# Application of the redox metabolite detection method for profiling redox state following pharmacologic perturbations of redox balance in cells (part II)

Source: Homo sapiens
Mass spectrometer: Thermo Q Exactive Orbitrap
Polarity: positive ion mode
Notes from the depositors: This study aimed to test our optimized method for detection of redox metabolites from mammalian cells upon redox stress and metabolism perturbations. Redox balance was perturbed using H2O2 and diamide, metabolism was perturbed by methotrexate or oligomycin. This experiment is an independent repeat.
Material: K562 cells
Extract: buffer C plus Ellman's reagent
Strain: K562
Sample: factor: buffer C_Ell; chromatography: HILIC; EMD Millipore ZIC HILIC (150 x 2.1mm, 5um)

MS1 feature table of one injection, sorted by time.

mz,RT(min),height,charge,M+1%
128.943,19.13,1.9e5,-,-
180.964,19.13,1.6e5,-,-
308.885,19.13,1.3e5,-,-
296.051,19.13,1.3e5,-,-
266.896,19.13,9.0e4,-,-
186.944,19.13,7.1e4,-,-
166.975,19.17,3.4e5,-,-
729.244,19.17,3.1e5,1,31
707.262,19.17,1.6e5,-,-
186.912,19.17,1.2e5,-,-
256.058,19.17,1.1e5,-,-
162.929,19.17,1.0e5,-,-
378.904,19.17,5.3e4,-,-
268.893,19.21,1.6e5,-,-
484.895,19.21,1.3e5,-,-
582.272,19.21,1.1e5,-,-
261.120,19.21,8.6e4,-,-
877.746,19.21,7.4e4,-,-
128.948,19.24,4.5e5,-,-
685.280,19.24,3.9e5,1,30
164.930,19.24,1.1e5,-,-
425.287,19.24,5.7e4,-,-
414.849,19.24,5.7e4,-,-
162.953,19.24,5.4e4,-,-
217.104,19.24,5.4e4,-,-
572.804,19.24,5.1e4,-,-
176.091,19.24,5.1e4,-,-
136.950,19.28,5.0e4,-,-
146.171,19.31,5.5e4,-,-
538.163,19.31,4.9e4,-,-
238.180,19.31,4.8e4,-,-
223.063,19.35,5.3e4,-,-
122.096,19.35,4.6e4,-,-
343.144,19.39,6.4e5,-,-
396.848,19.42,4.7e5,-,-
462.819,19.42,3.4e5,-,-
568.783,19.42,3.0e5,-,-
502.812,19.42,2.2e5,-,-
440.838,19.42,1.4e5,-,-
652.764,19.42,8.7e4,-,-
146.159,19.42,6.0e4,-,-
86.909,19.42,4.8e4,-,-
250.891,19.46,1.1e6,-,-
290.883,19.46,7.9e5,-,-
356.855,19.46,5.3e5,-,-
184.920,19.46,5.0e5,-,-
412.821,19.46,2.8e5,-,-
343.645,19.46,2.0e5,-,-
334.873,19.46,1.7e5,-,-
252.889,19.46,7.1e4,-,-
203.183,19.46,5.7e4,-,-
266.865,19.50,9.1e5,-,-
306.857,19.50,6.5e5,-,-
372.829,19.50,4.4e5,-,-
388.803,19.50,3.3e5,-,-
268.863,19.50,1.4e5,-,-
84.911,19.50,8.6e4,-,-
340.267,19.50,4.7e4,-,-
200.894,19.53,5.9e5,-,-
322.831,19.53,5.1e5,-,-
404.777,19.53,2.7e5,-,-
366.821,19.53,1.2e5,-,-
324.829,19.53,9.7e4,-,-
202.892,19.53,8.9e4,-,-
466.777,19.53,8.0e4,-,-
282.839,19.57,9.3e5,-,-
338.805,19.57,4.6e5,-,-
284.837,19.57,2.0e5,-,-
542.689,19.57,1.4e5,-,-
460.744,19.57,1.4e5,-,-
520.708,19.57,1.4e5,-,-
340.803,19.57,1.3e5,-,-
482.751,19.57,1.2e5,-,-
544.752,19.57,8.6e4,-,-
644.707,19.57,8.4e4,-,-
648.655,19.57,7.5e4,1,52
462.742,19.57,6.1e4,-,-
710.076,19.57,6.1e4,-,-
344.839,19.57,6.0e4,-,-
384.793,19.57,5.9e4,-,-
606.751,19.57,5.7e4,-,-
463.146,19.57,4.6e4,-,-
78.956,19.61,5.4e5,-,-
96.928,19.61,4.9e5,-,-
420.751,19.61,2.5e5,-,-
382.795,19.61,1.9e5,-,-
558.663,19.61,1.5e5,-,-
119.085,19.61,1.4e5,-,-
476.718,19.61,1.3e5,-,-
422.749,19.61,1.1e5,-,-
682.662,19.61,9.3e4,-,-
582.707,19.61,7.6e4,-,-
620.662,19.61,7.4e4,-,-
560.661,19.61,6.8e4,-,-
160.908,19.61,6.3e4,-,-
478.715,19.61,5.6e4,-,-
444.795,19.61,5.5e4,-,-
354.779,19.64,6.8e5,-,-
260.857,19.64,2.8e5,-,-
218.865,19.64,2.4e5,-,-
498.725,19.64,2.0e5,-,-
438.723,19.64,1.3e5,-,-
660.681,19.64,1.3e5,-,-
698.636,19.64,1.2e5,1,32
760.636,19.64,9.4e4,-,-
538.681,19.64,9.2e4,-,-
638.636,19.64,5.7e4,-,-
262.855,19.64,5.6e4,-,-
720.618,19.64,5.0e4,-,-
164.897,19.64,5.0e4,-,-
322.857,19.64,4.9e4,-,-
398.769,19.68,3.7e5,-,-
436.725,19.68,3.1e5,-,-
176.867,19.68,2.5e5,-,-
356.777,19.68,2.3e5,-,-
360.813,19.68,2.0e5,-,-
560.725,19.68,1.9e5,-,-
460.769,19.68,1.9e5,-,-
536.682,19.68,1.8e5,-,-
622.725,19.68,1.4e5,-,-
598.681,19.68,1.4e5,-,-
574.637,19.68,1.4e5,-,-
798.592,19.68,1.4e5,-,-
636.637,19.68,9.8e4,-,-
462.767,19.68,8.2e4,-,-
576.635,19.68,8.1e4,-,-
662.680,19.68,8.0e4,-,-
738.591,19.68,6.9e4,-,-
302.809,19.68,5.9e4,-,-
674.592,19.68,5.8e4,-,-
900.547,19.68,5.3e4,-,-
838.545,19.68,5.0e4,-,-
718.609,19.68,4.9e4,-,-
712.546,19.68,4.7e4,-,-
587.690,19.68,4.6e4,-,-
332.161,19.71,5.2e5,1,23
400.767,19.71,1.7e5,-,-
492.691,19.71,1.2e5,-,-
500.723,19.71,9.8e4,-,-
562.724,19.71,9.4e4,-,-
176.864,19.71,9.2e4,-,-
340.829,19.71,8.1e4,-,-
600.679,19.71,7.2e4,-,-
336.810,19.71,6.6e4,-,-
738.653,19.71,6.6e4,-,-
898.549,19.71,6.4e4,-,-
174.896,19.71,5.5e4,-,-
140.917,19.71,5.3e4,-,-
690.565,19.71,5.1e4,-,-
123.117,19.71,5.1e4,-,-
480.740,19.71,5.1e4,-,-
362.811,19.71,4.8e4,-,-
178.865,19.71,4.8e4,-,-
96.928,19.75,1.0e6,-,-
414.743,19.75,9.9e5,-,-
234.839,19.75,7.1e5,-,-
180.871,19.75,5.6e5,-,-
476.743,19.75,5.4e5,-,-
514.699,19.75,4.6e5,1,12
576.699,19.75,4.3e5,-,-
452.699,19.75,4.0e5,-,-
138.919,19.75,4.0e5,-,-
416.741,19.75,3.9e5,-,-
676.654,19.75,3.6e5,-,-
638.699,19.75,3.4e5,-,-
552.656,19.75,2.8e5,-,-
338.831,19.75,2.7e5,-,-
578.698,19.75,2.4e5,-,-
478.741,19.75,2.4e5,-,-
454.697,19.75,2.2e5,-,-
318.783,19.75,2.0e5,-,-
678.653,19.75,1.9e5,-,-
590.610,19.75,1.7e5,-,-
616.653,19.75,1.6e5,-,-
438.788,19.75,1.5e5,-,-
814.567,19.75,1.5e5,-,-
816.565,19.75,1.2e5,-,-
800.591,19.75,9.7e4,-,-
494.689,19.75,9.6e4,-,-
736.592,19.75,9.1e4,-,-
418.739,19.75,8.0e4,-,-
615.654,19.75,7.9e4,-,-
836.548,19.75,7.7e4,-,-
723.236,19.75,7.1e4,-,-
680.654,19.75,6.7e4,-,-
332.788,19.75,6.5e4,-,-
245.978,19.75,6.5e4,-,-
518.697,19.75,6.1e4,-,-
440.786,19.75,6.1e4,-,-
380.783,19.75,6.0e4,-,-
580.697,19.75,5.9e4,-,-
715.610,19.75,5.7e4,-,-
916.523,19.75,5.7e4,-,-
624.723,19.75,5.5e4,-,-
280.827,19.75,5.4e4,-,-
94.933,19.75,5.1e4,-,-
456.695,19.75,4.7e4,-,-
778.610,19.79,1.2e5,-,-
538.744,19.79,1.1e5,-,-
194.877,19.79,1.1e5,-,-
